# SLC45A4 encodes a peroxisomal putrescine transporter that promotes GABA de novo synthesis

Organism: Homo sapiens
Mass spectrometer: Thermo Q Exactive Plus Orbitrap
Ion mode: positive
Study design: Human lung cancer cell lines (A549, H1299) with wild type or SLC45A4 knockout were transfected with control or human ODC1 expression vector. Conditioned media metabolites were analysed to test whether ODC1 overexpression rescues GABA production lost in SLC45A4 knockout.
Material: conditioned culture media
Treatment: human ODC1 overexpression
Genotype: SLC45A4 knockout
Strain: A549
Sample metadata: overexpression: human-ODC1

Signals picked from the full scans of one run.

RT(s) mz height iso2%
325 230.186 1.4e5 -
325 245.099 9.1e4 -
325 206.078 8.5e4 -
325 318.264 5.3e4 -
325 234.170 5.2e4 -
325 166.055 4.7e4 -
325 149.084 4.4e4 -
325 247.004 4.2e4 -
325 107.967 1.5e5 -
325 184.045 9.3e4 -
325 430.265 6.0e4 -
325 305.158 4.4e4 -
326 253.044 1.0e5 -
326 239.978 5.3e4 -
326 80.948 4.5e4 -
326 222.005 2.8e5 -
326 128.954 1.5e5 -
326 200.034 1.2e5 -
326 201.073 1.0e5 -
326 262.982 8.3e4 -
326 121.065 4.1e4 -
326 131.118 1.4e5 -
326 199.039 1.1e5 -
326 124.024 5.7e4 -
326 218.034 4.9e4 -
326 256.024 4.7e4 -
327 105.043 8.6e4 -
327 579.908 4.4e4 -
327 139.018 4.1e4 -
327 166.052 1.1e5 -
328 167.048 1.3e5 -
328 184.057 5.4e4 -
328 553.913 4.3e4 -
328 619.882 4.3e4 -
328 576.910 4.0e4 -
328 214.988 2.0e5 -
328 158.012 7.4e4 -
328 185.021 6.9e4 -
328 120.056 4.0e4 -
328 178.123 1.7e5 -
328 154.005 4.3e4 -
329 280.954 5.5e4 -
329 225.072 1.1e5 -
329 275.110 9.0e4 -
329 451.288 4.3e4 -
329 206.027 4.2e4 -
329 182.032 2.0e5 -
329 253.128 5.1e4 -
329 186.995 4.2e4 -
330 119.085 4.6e4 -
330 136.149 1.8e5 -
330 135.131 1.2e5 -
330 208.118 4.0e4 -
331 120.091 4.9e4 -
331 220.044 4.7e4 -
331 250.995 4.4e4 -
331 133.983 2.6e5 -
331 160.097 5.5e4 -
331 120.129 4.6e4 -
332 227.991 5.8e4 -
332 210.019 5.5e4 -
332 144.040 1.2e5 -
332 111.017 4.7e4 -
332 204.123 1.8e5 -
332 203.934 5.6e4 -
333 459.304 4.0e4 -
333 402.233 5.5e4 -
333 226.165 4.7e4 -
335 126.022 2.6e5 -
335 148.004 4.0e4 -
335 169.986 6.2e4 -
335 183.061 5.7e4 -
336 104.071 2.1e5 -
336 186.062 1.4e5 -
336 119.086 4.6e4 -
336 208.044 2.8e5 -
336 416.249 5.7e4 -
336 188.128 4.4e4 -
337 162.907 1.7e5 -
337 182.139 4.1e4 -
337 127.123 6.9e4 -
337 93.022 4.7e4 -
337 143.118 6.3e4 -
338 174.014 6.5e4 -
338 163.109 9.5e4 -
338 117.067 4.8e4 -
338 619.882 5.4e4 -
339 178.881 1.2e5 -
339 201.026 4.4e4 -
339 269.979 4.4e4 -
339 269.045 4.0e4 -
339 197.968 1.5e5 -
339 123.941 4.8e4 -
339 198.952 6.0e4 -
340 149.956 8.3e4 -
340 100.087 9.0e4 -
340 144.927 1.3e5 -
340 189.988 1.1e5 -
340 278.955 5.6e4 -
341 117.068 5.1e4 -
341 216.837 5.0e4 -
341 119.086 4.3e4 -
342 78.956 2.3e5 -
342 227.187 4.6e4 -
342 144.048 2.2e5 -
342 177.143 7.8e4 -
342 204.220 5.0e4 -
342 614.939 1.4e5 -
342 243.918 1.1e5 -
342 227.944 7.5e4 -
342 275.089 4.6e4 -
342 341.252 4.5e4 -
342 200.237 4.0e4 -
343 202.068 4.5e4 -
343 333.182 4.4e4 -
343 237.979 2.3e5 -
343 121.088 1.4e5 -
343 118.075 6.5e4 -
344 291.084 1.5e5 -
344 139.915 1.4e5 -
344 216.868 6.3e4 -
344 266.109 5.4e4 -
344 207.960 5.1e4 -
344 381.110 2.6e5 -
344 353.079 1.8e5 -
344 335.106 1.4e5 -
344 312.902 1.1e5 -
344 176.008 1.1e5 -
344 593.845 8.6e4 -
344 301.116 5.5e4 -
344 167.928 4.7e4 -
344 289.068 4.7e4 -
344 279.102 4.5e4 -
344 213.064 4.2e4 -
344 165.930 2.8e5 -
344 231.099 2.7e5 -
344 191.982 2.6e5 -
344 321.131 2.5e5 -
344 294.929 1.9e5 -
344 112.896 1.4e5 -
344 202.926 1.3e5 -
344 409.184 9.0e4 -
344 202.969 7.7e4 -
344 220.941 7.7e4 -
344 257.090 7.4e4 -
344 285.953 4.9e4 -
344 116.031 4.5e4 -
344 314.898 4.0e4 -
345 365.157 1.5e5 -
345 305.100 1.1e5 -
345 255.063 1.0e5 -
345 122.965 7.2e4 -
345 278.953 6.0e4 -
345 124.923 5.3e4 -
345 276.832 5.2e4 -
345 224.908 5.1e4 -
345 303.120 4.7e4 -
345 96.928 2.8e5 -
345 217.047 2.3e5 -
345 240.882 1.1e5 -
345 162.899 1.1e5 -
345 296.928 7.8e4 -
345 453.210 5.9e4 -
345 293.100 5.7e4 -
345 203.886 5.4e4 -
345 316.920 5.4e4 -
345 117.068 5.2e4 -
345 332.894 5.0e4 -
345 114.893 4.9e4 -
345 193.981 4.0e4 -
345 204.226 2.9e5 -
345 289.141 1.4e5 -
345 277.084 1.1e5 -
345 354.082 4.4e4 -
345 377.208 4.2e4 -
346 315.084 1.8e5 -
346 121.102 1.2e5 -
346 138.919 1.1e5 -
346 191.050 7.4e4 -
346 349.126 6.2e4 -
346 232.842 5.2e4 -
346 140.936 4.7e4 -
346 261.074 2.3e5 -
346 635.856 2.0e5 -
346 249.073 1.1e5 -
346 258.074 7.7e4 -
346 409.271 6.7e4 -
346 379.137 5.7e4 -
346 347.183 5.5e4 -
346 187.037 5.3e4 -
346 196.853 4.3e4 -
346 393.152 4.3e4 -
346 196.952 1.7e5 -
346 597.912 1.1e5 -
346 401.175 9.2e4 -
346 157.046 5.0e4 -
346 300.964 4.0e4 -
347 194.855 2.4e5 -
347 591.938 1.2e5 -
347 232.811 1.0e5 -
